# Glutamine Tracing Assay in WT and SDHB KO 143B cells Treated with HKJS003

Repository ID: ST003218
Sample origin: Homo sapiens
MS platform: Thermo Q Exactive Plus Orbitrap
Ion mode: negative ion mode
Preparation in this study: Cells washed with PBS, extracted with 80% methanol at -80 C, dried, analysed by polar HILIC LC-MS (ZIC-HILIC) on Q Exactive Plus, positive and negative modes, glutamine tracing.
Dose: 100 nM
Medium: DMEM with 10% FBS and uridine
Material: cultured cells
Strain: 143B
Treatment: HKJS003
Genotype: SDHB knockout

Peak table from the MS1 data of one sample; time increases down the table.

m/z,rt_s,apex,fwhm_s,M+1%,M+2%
194.939,392,9.3e4,42,-,-
158.054,392,7.5e4,26,-,-
147.055,392,7.3e4,19,-,-
226.109,392,7.3e4,13,-,-
266.116,392,7.1e4,20,-,-
190.062,392,6.9e4,23,-,-
127.075,392,6.1e4,51,-,-
142.050,392,5.8e4,43,-,-
168.041,392,5.5e4,17,-,-
123.067,392,5.4e4,10,-,-
173.082,394,2.8e5,29,-,-
95.979,394,2.4e5,151,-,-
135.067,394,1.4e5,30,-,-
162.078,394,1.3e5,27,-,-
199.062,394,1.1e5,23,-,-
232.065,394,1.0e5,20,-,-
122.024,394,9.2e4,98,-,-
148.062,394,9.0e4,19,-,-
174.061,394,7.3e4,13,-,-
124.039,394,6.7e4,58,-,-
113.060,394,5.6e4,27,-,-
174.030,394,5.4e4,12,-,-
129.091,395,4.5e5,214,9,-
108.019,395,4.0e5,27,-,-
99.019,395,3.8e5,24,-,-
95.024,395,3.7e5,30,-,-
146.035,395,3.2e5,23,-,-
213.089,395,2.8e5,40,-,-
76.003,395,2.5e5,24,-,-
138.066,395,2.4e5,43,-,-
154.086,395,2.4e5,43,-,-
108.055,395,2.2e5,24,-,-
134.071,395,2.1e5,30,-,-
228.089,395,2.1e5,17,-,-
96.008,395,2.1e5,131,-,-
164.046,395,2.1e5,27,-,-
185.082,395,2.1e5,42,-,-
135.055,395,1.9e5,42,-,-
160.062,395,1.6e5,22,-,-
113.035,395,1.5e5,39,-,-
142.040,395,1.5e5,19,-,-
191.093,395,1.4e5,23,-,-
204.089,395,1.4e5,23,-,-
158.071,395,1.4e5,23,-,-
151.050,395,1.3e5,24,-,-
188.093,395,1.3e5,26,-,-
176.057,395,1.1e5,14,-,-
176.046,395,1.1e5,14,-,-
203.057,395,1.1e5,22,-,-
176.082,395,1.0e5,26,-,-
137.046,395,1.0e5,19,-,-
185.046,395,1.0e5,26,-,-
143.035,395,1.0e5,19,-,-
215.093,395,9.0e4,17,-,-
141.030,395,8.1e4,19,-,-
115.050,395,7.9e4,58,-,-
155.045,395,7.7e4,19,-,-
78.958,395,7.7e4,86,-,-
122.071,395,7.5e4,20,-,-
215.068,395,7.5e4,23,-,-
197.083,395,7.2e4,26,-,-
187.073,395,7.0e4,23,-,-
100.998,395,7.0e4,13,-,-
192.077,395,6.9e4,6,-,-
108.032,395,6.8e4,14,-,-
268.095,395,5.7e4,17,-,-
81.044,397,4.1e5,59,-,-
154.946,397,3.9e5,69,-,-
210.078,397,2.4e5,26,-,-
94.003,397,2.1e5,16,-,-
156.056,397,1.8e5,24,-,-
191.057,397,1.7e5,19,-,-
116.067,397,1.3e5,7,-,-
98.035,397,1.2e5,53,-,-
135.019,397,1.2e5,19,-,-
104.024,397,1.0e5,26,-,-
172.070,397,9.0e4,27,-,-
162.030,397,9.0e4,24,-,-
84.019,397,7.9e4,19,-,-
218.068,397,7.8e4,22,-,-
79.029,397,7.4e4,24,-,-
207.088,397,7.2e4,23,-,-
189.041,397,6.1e4,17,-,-
137.071,397,5.9e4,19,-,-
96.044,397,5.4e4,7,-,-
217.084,397,5.4e4,10,-,-
117.020,398,2.2e5,24,-,-
97.039,398,2.1e5,59,-,-
211.073,398,1.4e5,29,-,-
110.043,398,1.2e5,62,-,-
173.957,398,1.2e5,45,-,-
154.061,398,1.0e5,56,-,-
201.089,398,8.2e4,22,-,-
72.008,398,7.3e4,24,-,-
131.043,398,6.5e4,7,-,-
109.003,398,6.5e4,7,-,-
282.085,398,1.7e5,16,-,-
86.023,400,3.2e5,112,-,-
114.018,400,2.7e5,115,-,-
152.046,400,2.3e5,23,-,-
